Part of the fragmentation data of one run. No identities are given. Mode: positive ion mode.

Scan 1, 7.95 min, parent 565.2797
(226.9530) 4; (364.2473) 4; (494.2964) 4; (506.2690) 4; (507.2441) 8; (533.2576) 5; (534.2649) 6; (536.2542) 5; (537.2778) 5; (565.2812) 100.

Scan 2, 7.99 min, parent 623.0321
(331.9542) 9; (393.9704) 15; (415.9723) 12; (455.9889) 16; (475.9945) 20; (477.9891) 42; (540.0069) 86; (541.0094) 9; (558.0203) 20; (623.0312) 100.

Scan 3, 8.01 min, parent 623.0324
(331.9478) 9; (393.9700) 20; (413.9756) 15; (455.9899) 23; (475.9943) 15; (477.9872) 41; (540.0047) 95; (541.0073) 13; (558.0168) 29; (623.0315) 100.

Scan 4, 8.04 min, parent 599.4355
(147.1170) 4; (319.0774) 3; (319.1947) 36; (320.1930) 10; (325.2100) 4; (333.1713) 3; (337.2038) 100; (338.2065) 19; (339.2039) 7; (355.2124) 15.

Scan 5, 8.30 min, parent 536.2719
(142.0276) 15; (205.1525) 12; (207.1700) 12; (256.2667) 12; (275.1950) 12; (283.1872) 24; (284.1851) 12; (311.2212) 33; (503.4057) 12; (536.2780) 100.

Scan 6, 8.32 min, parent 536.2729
(121.1028) 13; (175.1437) 13; (283.1844) 20; (312.2200) 18; (447.2104) 13; (476.2587) 23; (497.2907) 13; (533.4180) 13; (536.2751) 100.

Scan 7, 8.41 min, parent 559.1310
(80.9459) 2; (224.0683) 3; (281.1738) 3; (287.0088) 3; (301.0630) 2; (301.2069) 6; (333.2746) 2; (357.0712) 3; (557.3743) 2; (559.1317) 100.

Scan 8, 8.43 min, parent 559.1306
(95.0848) 2; (223.0675) 3; (225.0378) 3; (269.0017) 4; (285.0047) 4; (301.0637) 3; (301.2105) 3; (357.0627) 3; (557.4647) 3; (559.1313) 100.

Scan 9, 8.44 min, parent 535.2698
(225.0440) 5; (285.0080) 12; (299.0618) 5; (355.0712) 15; (357.0667) 5; (435.2544) 6; (447.2191) 6; (507.2717) 10; (508.2747) 6; (535.2690) 100.

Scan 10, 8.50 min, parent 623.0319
(331.9494) 8; (393.9717) 21; (415.9725) 12; (455.9893) 20; (475.9939) 14; (477.9916) 35; (540.0063) 84; (541.0070) 9; (558.0169) 34; (623.0309) 100.

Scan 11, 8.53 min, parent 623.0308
(393.9677) 17; (413.9776) 11; (415.9761) 9; (455.9859) 14; (475.9956) 11; (477.9868) 31; (540.0049) 93; (541.0142) 8; (558.0150) 24; (623.0323) 100.

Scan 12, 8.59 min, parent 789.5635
(397.2778) 3; (422.1974) 2; (514.8120) 3; (787.5511) 50; (789.5627) 100.

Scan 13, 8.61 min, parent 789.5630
(124.0811) 3; (358.2832) 4; (381.3126) 4; (397.2719) 3; (483.3506) 3; (787.5486) 53; (789.5651) 100.

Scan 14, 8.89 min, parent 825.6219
(345.1742) 5; (357.2789) 10; (397.3069) 100; (398.3077) 19; (415.3231) 12; (417.3363) 8; (771.5919) 10; (822.5840) 7; (823.5468) 7.

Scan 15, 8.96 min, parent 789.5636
(284.8348) 1; (300.8027) 1; (357.2820) 2; (414.3230) 2; (415.2759) 2; (513.2679) 1; (787.1710) 1; (789.5641) 100.

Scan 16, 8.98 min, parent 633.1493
(223.1011) 2; (225.0610) 5; (226.0645) 2; (283.0477) 2; (298.0802) 2; (301.0558) 2; (355.0644) 4; (356.0692) 5; (357.0671) 6; (633.1486) 100.

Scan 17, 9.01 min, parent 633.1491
(73.0458) 2; (80.9485) 2; (223.0631) 3; (225.0582) 3; (285.0081) 1; (299.0607) 2; (355.0689) 4; (356.0700) 2; (357.0752) 4; (633.1505) 100.

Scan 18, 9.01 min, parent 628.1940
(223.0634) 74; (281.0510) 17; (285.0084) 32; (299.0614) 62; (300.0618) 14; (355.0683) 100; (356.0682) 24; (357.0681) 26; (359.0291) 25; (371.0978) 22.

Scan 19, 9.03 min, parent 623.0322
(393.9727) 16; (413.9758) 11; (415.9717) 11; (455.9870) 16; (475.9937) 13; (477.9901) 36; (540.0057) 73; (541.0092) 8; (558.0179) 27; (623.0317) 100.

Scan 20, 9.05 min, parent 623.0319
(393.9713) 11; (413.9752) 13; (415.9706) 9; (455.9856) 13; (475.9920) 17; (477.9888) 23; (540.0074) 100; (541.0082) 15; (558.0184) 24; (623.0329) 93.

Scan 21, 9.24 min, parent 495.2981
(184.8887) 10; (495.3017) 100.

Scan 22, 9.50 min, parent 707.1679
(223.0667) 2; (225.0598) 1; (299.0643) 2; (343.0223) 2; (355.0710) 3; (356.0727) 2; (357.0730) 5; (358.0641) 2; (360.0272) 2; (707.1695) 100.

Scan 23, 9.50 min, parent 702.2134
(223.0642) 40; (285.0074) 24; (299.0596) 37; (341.0182) 18; (355.0693) 100; (356.0675) 32; (357.0689) 25; (359.0249) 34; (360.0314) 18; (371.1016) 30.

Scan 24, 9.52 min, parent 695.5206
(80.9472) 4; (552.5374) 4; (692.4974) 3; (693.5028) 5; (695.5234) 100.

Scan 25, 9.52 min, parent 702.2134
(223.0616) 42; (297.0831) 23; (299.0619) 28; (341.0188) 26; (355.0684) 100; (356.0699) 25; (359.0259) 24; (371.1011) 42; (372.0974) 25; (429.0891) 22.

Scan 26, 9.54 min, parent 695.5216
(80.9476) 1; (95.0837) 1; (190.9053) 1; (242.8476) 1; (285.8141) 1; (337.2360) 3; (395.2526) 2; (553.5461) 1; (693.4697) 1; (695.5232) 100.

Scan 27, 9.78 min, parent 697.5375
(190.9017) 3; (237.0774) 2; (284.8094) 3; (323.2554) 10; (324.2581) 3; (339.2554) 2; (355.0648) 3; (360.3394) 4; (415.3152) 3; (697.5397) 100.

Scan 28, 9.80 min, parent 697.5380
(190.8979) 4; (323.2566) 8; (340.2670) 3; (360.3179) 2; (397.2834) 2; (414.2921) 3; (415.2981) 3; (695.3597) 2; (697.5396) 100.

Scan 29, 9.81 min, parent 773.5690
(357.2758) 12; (415.2863) 5; (531.2301) 5; (731.4650) 8; (732.4448) 5; (733.4785) 5; (734.4811) 7; (770.8388) 5; (771.5593) 9; (773.5674) 100.

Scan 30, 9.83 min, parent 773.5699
(341.2781) 4; (342.7775) 4; (351.0977) 4; (357.2776) 17; (358.2857) 5; (431.2168) 4; (433.2025) 5; (731.4713) 5; (769.6866) 4; (773.5734) 100.

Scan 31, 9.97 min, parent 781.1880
(223.0642) 3; (281.0494) 3; (299.0646) 3; (300.0646) 3; (355.0709) 9; (356.0706) 6; (357.0673) 6; (361.0260) 4; (371.1010) 4; (781.1899) 100.

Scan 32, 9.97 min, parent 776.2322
(223.0622) 45; (281.0483) 31; (299.0620) 53; (341.0168) 31; (355.0681) 100; (356.0721) 27; (357.0692) 28; (359.0292) 37; (371.1008) 39; (429.0860) 34.

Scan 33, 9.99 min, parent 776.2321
(223.0620) 43; (281.0511) 28; (299.0623) 50; (355.0698) 100; (356.0712) 50; (357.0663) 31; (359.0286) 38; (371.1005) 47; (429.0872) 30; (445.1192) 24.

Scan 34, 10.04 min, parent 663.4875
(197.0794) 14; (282.8170) 8; (284.8182) 7; (360.3239) 5; (439.2009) 5; (495.2630) 10; (576.4503) 11; (663.4947) 100.

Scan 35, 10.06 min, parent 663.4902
(229.0404) 4; (360.2921) 4; (403.2591) 5; (421.2702) 13; (439.2072) 6; (576.4628) 16; (577.4648) 6; (601.5015) 6; (645.4952) 6; (663.4929) 100.

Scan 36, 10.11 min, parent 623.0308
(393.9709) 16; (413.9807) 8; (415.9676) 8; (455.9881) 14; (476.0016) 8; (477.9878) 30; (540.0065) 85; (541.0032) 7; (558.0174) 19; (623.0347) 100.

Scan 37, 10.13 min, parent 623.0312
(393.9738) 16; (413.9774) 11; (455.9889) 10; (457.9812) 7; (475.9905) 18; (477.9909) 25; (540.0073) 91; (541.0093) 7; (558.0201) 27; (623.0319) 100.

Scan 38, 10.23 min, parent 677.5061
(142.9402) 10; (149.1304) 5; (209.0803) 5; (267.1212) 6; (303.3012) 6; (321.3141) 6; (338.3320) 5; (590.4811) 5; (591.4846) 5; (677.5100) 100.

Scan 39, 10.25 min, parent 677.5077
(128.0296) 5; (142.9388) 16; (209.0849) 4; (264.8489) 8; (338.3398) 12; (435.2812) 7; (511.2954) 5; (591.4802) 5; (675.3807) 5; (677.5073) 100.

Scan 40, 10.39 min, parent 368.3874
(69.0675) 7; (88.0741) 10; (93.0672) 5; (102.0906) 6; (109.1012) 7; (111.0800) 6; (117.9625) 5; (137.0950) 6; (223.0902) 5; (368.3897) 100.

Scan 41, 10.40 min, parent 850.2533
(223.0634) 37; (299.0616) 28; (355.0690) 100; (356.0700) 34; (359.0278) 28; (371.1020) 76; (372.1001) 28; (429.0878) 45; (445.1218) 20; (446.1232) 19.

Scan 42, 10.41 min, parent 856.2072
(223.0645) 16; (299.0593) 16; (355.0707) 28; (356.0730) 25; (357.0683) 28; (358.0702) 13; (372.1011) 19; (373.1010) 13; (431.0884) 12; (856.2090) 100.

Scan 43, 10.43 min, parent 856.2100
(355.0703) 37; (356.0725) 34; (357.0685) 32; (359.0269) 14; (361.0254) 14; (371.1010) 25; (373.0995) 28; (430.0883) 12; (431.0883) 11; (856.2087) 100.

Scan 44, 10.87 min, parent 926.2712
(355.0702) 80; (356.0729) 28; (357.0693) 25; (359.0312) 27; (371.1022) 100; (372.1029) 30; (373.0961) 28; (429.0890) 45; (445.1236) 28; (446.1208) 29.

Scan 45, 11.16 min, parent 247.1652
(83.0597) 15; (107.0601) 20; (124.0868) 100; (125.0899) 13; (148.0870) 11; (165.1119) 5.

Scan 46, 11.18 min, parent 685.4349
(97.0642) 1; (123.0413) 2; (148.9798) 2; (158.9665) 1; (237.1087) 1; (381.1880) 2; (411.2183) 1; (683.4312) 1; (683.5977) 2; (685.4426) 100.

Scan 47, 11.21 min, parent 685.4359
(195.0983) 1; (226.9507) 1; (685.4435) 100.

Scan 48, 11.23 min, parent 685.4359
(685.4439) 100.

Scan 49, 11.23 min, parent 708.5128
(439.2101) 9; (495.2736) 57; (496.2746) 12; (551.3364) 64; (552.3380) 26; (607.3969) 100; (608.3997) 46; (663.4607) 77; (664.4637) 55; (665.4628) 10.

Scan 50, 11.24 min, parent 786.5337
(122.0966) 26; (124.0865) 100; (551.3360) 20; (607.3947) 27; (608.4062) 15; (609.4036) 7; (663.4611) 20; (664.4606) 21; (783.5486) 6; (784.2042) 8.

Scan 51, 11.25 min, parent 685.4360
(685.4438) 100.

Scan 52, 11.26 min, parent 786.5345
(122.0972) 34; (124.0871) 100; (125.0910) 11; (495.2684) 9; (551.3361) 24; (607.3958) 40; (608.4019) 16; (663.4610) 40; (664.4688) 18; (783.8781) 9.

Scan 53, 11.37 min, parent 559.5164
(123.0409) 1; (179.1058) 1; (191.0294) 1; (237.1105) 2; (557.4400) 2; (557.5019) 2; (559.5247) 100.

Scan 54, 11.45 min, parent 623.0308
(158.9635) 24; (216.9278) 15; (268.9846) 14; (455.9879) 22; (476.0039) 36; (477.9903) 39; (478.9665) 14; (540.0110) 100; (541.0141) 22; (558.0236) 17.

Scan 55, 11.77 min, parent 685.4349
(158.9637) 62; (216.9224) 100; (226.9527) 70; (371.0557) 55; (381.1921) 71.

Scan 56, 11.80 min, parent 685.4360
(103.0149) 46; (226.9532) 79; (253.1122) 81; (267.1263) 75; (381.1976) 67; (415.0253) 47; (439.1858) 46; (683.5231) 56; (683.6419) 100.

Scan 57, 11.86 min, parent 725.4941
(226.9532) 11; (311.1567) 5; (323.1445) 6; (352.8999) 8; (424.1616) 5; (685.4459) 100; (686.4514) 41; (687.4489) 5; (723.0707) 6; (723.3517) 6.

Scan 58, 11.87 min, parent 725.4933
(216.9244) 7; (323.1642) 6; (352.8982) 9; (663.4570) 6; (685.3204) 5; (685.4477) 100; (686.4537) 42; (687.4612) 7; (722.4006) 6; (723.3765) 7.

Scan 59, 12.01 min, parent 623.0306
(90.9754) 19; (216.9259) 38; (226.9516) 39; (413.9916) 14; (414.9750) 13; (455.9876) 18; (475.9954) 19; (477.9894) 13; (540.0125) 100; (558.0247) 36.

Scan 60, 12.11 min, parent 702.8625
(90.9761) 16; (158.9644) 13; (200.9530) 2; (216.9280) 2; (226.9540) 100; (227.9561) 5; (294.9420) 7; (359.8996) 2; (362.9302) 19; (430.9206) 9.

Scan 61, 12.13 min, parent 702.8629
(90.9758) 5; (158.9654) 12; (226.9534) 100; (227.9567) 2; (294.9417) 7; (362.9302) 27; (430.9202) 11; (498.9117) 2.

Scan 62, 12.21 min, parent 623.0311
(331.9530) 12; (393.9685) 13; (413.9742) 7; (455.9886) 13; (475.9923) 18; (477.9907) 21; (540.0055) 80; (541.0084) 12; (558.0173) 30; (623.0309) 100.

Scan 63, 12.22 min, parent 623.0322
(393.9713) 17; (413.9762) 11; (415.9700) 10; (455.9888) 13; (475.9880) 10; (477.9905) 22; (540.0056) 83; (541.0123) 8; (558.0156) 35; (623.0326) 100.

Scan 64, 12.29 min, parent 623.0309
(331.9524) 8; (393.9715) 13; (413.9746) 8; (415.9723) 10; (455.9873) 14; (475.9965) 15; (477.9912) 21; (540.0060) 83; (558.0155) 21; (623.0303) 100.

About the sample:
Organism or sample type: Homo sapiens
MS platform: maXis
Preparation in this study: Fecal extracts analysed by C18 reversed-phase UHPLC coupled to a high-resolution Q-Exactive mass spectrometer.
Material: feces
Clinical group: ulcerative colitis
Project: IBD Severity Part 2 Human Samples
